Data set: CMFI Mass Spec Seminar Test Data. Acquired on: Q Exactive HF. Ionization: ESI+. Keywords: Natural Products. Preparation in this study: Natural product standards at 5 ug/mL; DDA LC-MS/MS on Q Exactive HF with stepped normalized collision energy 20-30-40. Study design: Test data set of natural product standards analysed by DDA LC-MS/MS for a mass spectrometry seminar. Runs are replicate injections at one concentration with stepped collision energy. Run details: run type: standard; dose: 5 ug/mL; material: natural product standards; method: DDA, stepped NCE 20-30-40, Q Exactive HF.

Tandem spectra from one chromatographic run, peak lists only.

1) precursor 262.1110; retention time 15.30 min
64.9074,"0.029"|73.0475,"0.495"|91.0579,"0.503"|114.0735,"0.030"|221.0846,"0.120"
239.0951,"1.000"

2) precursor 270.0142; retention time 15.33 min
73.0475,"0.625"|91.0578,"0.599"|219.1431,"1.000"|253.9976,"0.316"|267.9993,"0.374"

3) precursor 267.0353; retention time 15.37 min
73.0474,"1.000"|91.0578,"0.933"|227.0222,"0.116"|229.0014,"0.362"|247.0116,"0.074"
248.9887,"0.063"|251.0047,"0.077"|252.9831,"0.293"|265.0197,"0.224"|267.0349,"0.188"

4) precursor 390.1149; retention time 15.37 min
111.0224,"0.043"|119.8770,"0.045"|266.9991,"0.066"|269.0157,"0.051"|283.0301,"1.000"
285.0463,"0.560"|301.0412,"0.086"|303.3117,"0.043"

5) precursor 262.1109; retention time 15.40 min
71.0257,"0.025"|73.0474,"0.407"|82.8703,"0.026"|91.0578,"0.526"|221.0846,"0.099"
239.0672,"0.035"|239.0728,"0.021"|239.0949,"1.000"

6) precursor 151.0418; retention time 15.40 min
67.0298,"0.514"|68.0331,"0.495"|69.0455,"0.466"|69.0578,"0.568"|81.0706,"0.912"
95.0857,"0.976"|100.9360,"0.817"|105.0704,"0.474"|109.1020,"0.577"|151.0420,"1.000"

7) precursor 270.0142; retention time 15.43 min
73.0471,"0.602"|91.0584,"0.548"|152.9088,"0.354"|219.1225,"1.000"

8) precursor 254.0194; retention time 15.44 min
73.0474,"1.000"|91.0579,"0.883"|139.8805,"0.246"|173.9841,"0.228"|196.1064,"0.238"
229.0007,"0.312"|230.0015,"0.513"|252.0054,"0.290"

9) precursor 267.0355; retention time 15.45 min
73.0474,"1.000"|91.0579,"0.972"|225.0427,"0.064"|227.0223,"0.111"|229.0014,"0.395"
247.0111,"0.067"|251.0041,"0.076"|252.9834,"0.255"|265.0192,"0.188"|267.0349,"0.236"

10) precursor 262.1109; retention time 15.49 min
73.0474,"0.418"|91.0579,"0.515"|100.9647,"0.023"|103.9536,"0.024"|221.0849,"0.090"
223.0622,"0.029"|239.0947,"1.000"

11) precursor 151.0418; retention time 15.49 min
67.0298,"0.521"|68.0329,"0.739"|69.0579,"0.768"|81.0703,"0.982"|93.0543,"0.500"
95.0858,"0.991"|100.9358,"0.789"|109.1014,"0.597"|110.0799,"0.683"|151.0415,"1.000"

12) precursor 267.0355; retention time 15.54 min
73.0474,"1.000"|91.0578,"0.992"|225.0426,"0.069"|227.0217,"0.108"|229.0016,"0.402"
247.0128,"0.083"|251.0029,"0.080"|252.9831,"0.251"|265.0200,"0.256"|267.0354,"0.239"

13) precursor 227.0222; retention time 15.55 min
55.0550,"0.328"|57.0706,"0.411"|69.0707,"1.000"|77.9338,"0.355"|83.0860,"0.502"
94.9476,"0.394"|219.9091,"0.826"|219.9326,"0.711"

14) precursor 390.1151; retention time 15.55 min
50.0257,"0.037"|175.8643,"0.038"|267.0364,"0.053"|269.0163,"0.059"|283.0302,"1.000"
285.0108,"0.060"|285.0458,"0.614"|303.3264,"0.056"|324.3416,"0.047"

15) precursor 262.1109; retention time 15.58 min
71.9447,"0.024"|73.0474,"0.470"|79.9231,"0.028"|86.0641,"0.031"|91.0578,"0.548"
221.0844,"0.113"|239.0950,"1.000"

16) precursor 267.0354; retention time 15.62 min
73.0474,"1.000"|91.0579,"0.853"|225.0421,"0.066"|227.0219,"0.118"|229.0015,"0.349"
247.0148,"0.066"|251.0054,"0.079"|252.9833,"0.256"|265.0192,"0.210"|267.0355,"0.189"

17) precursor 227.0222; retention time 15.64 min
55.0550,"0.409"|69.0705,"1.000"|97.1017,"0.327"|103.0977,"0.295"|221.1985,"0.550"

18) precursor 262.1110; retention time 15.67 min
56.9538,"0.024"|73.0474,"0.390"|91.0578,"0.533"|221.0838,"0.092"|239.0949,"1.000"
239.1184,"0.019"

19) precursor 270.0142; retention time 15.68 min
73.0474,"0.653"|90.9054,"0.674"|91.0584,"1.000"|158.0483,"0.648"|268.0002,"0.846"

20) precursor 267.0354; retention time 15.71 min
73.0474,"1.000"|91.0579,"0.919"|225.0430,"0.063"|227.0226,"0.108"|229.0015,"0.382"
247.0134,"0.068"|251.0049,"0.078"|252.9835,"0.259"|265.0196,"0.198"|267.0349,"0.183"

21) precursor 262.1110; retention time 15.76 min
73.0474,"0.483"|75.0836,"0.024"|91.0579,"0.532"|221.0848,"0.080"|239.0664,"0.034"
239.0949,"1.000"|247.2050,"0.027"

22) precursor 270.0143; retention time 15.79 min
91.0579,"1.000"|168.8163,"0.868"|174.2077,"0.716"|258.7320,"0.994"

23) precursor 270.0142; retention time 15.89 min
65.9761,"0.854"|74.0467,"1.000"|137.9981,"0.934"

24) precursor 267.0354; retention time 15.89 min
73.0474,"1.000"|91.0579,"0.967"|211.0274,"0.059"|225.0422,"0.074"|227.0228,"0.126"
229.0015,"0.414"|251.0048,"0.084"|252.9834,"0.258"|265.0197,"0.200"|267.0354,"0.207"

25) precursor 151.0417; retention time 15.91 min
67.0296,"0.559"|67.0549,"0.389"|68.0329,"0.541"|69.0451,"0.415"|69.0579,"0.532"
95.0857,"0.649"|100.9358,"0.503"|110.0797,"0.448"|123.0798,"0.430"|151.0417,"1.000"

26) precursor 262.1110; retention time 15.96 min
73.0475,"0.456"|91.0580,"0.472"|95.0975,"0.025"|209.7527,"0.024"|213.1696,"0.030"
221.0847,"0.123"|239.0951,"1.000"

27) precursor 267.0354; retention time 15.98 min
73.0474,"1.000"|91.0578,"0.843"|225.0429,"0.054"|227.0220,"0.100"|229.0014,"0.347"
247.0127,"0.066"|251.0047,"0.068"|252.9833,"0.256"|265.0201,"0.174"|267.0353,"0.177"

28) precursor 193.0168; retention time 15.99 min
57.0706,"1.000"|91.0578,"0.343"|95.0604,"0.385"|96.0562,"0.648"|120.0565,"0.385"
137.0824,"0.594"|149.0449,"0.637"|161.0824,"0.504"|167.0554,"0.883"|169.0344,"0.435"

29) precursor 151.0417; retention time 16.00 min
67.0547,"0.427"|73.0476,"0.379"|81.0701,"0.503"|91.0577,"0.342"|93.0544,"0.422"
95.0858,"0.778"|100.9357,"0.576"|109.0643,"0.299"|109.1013,"0.561"|151.0411,"1.000"
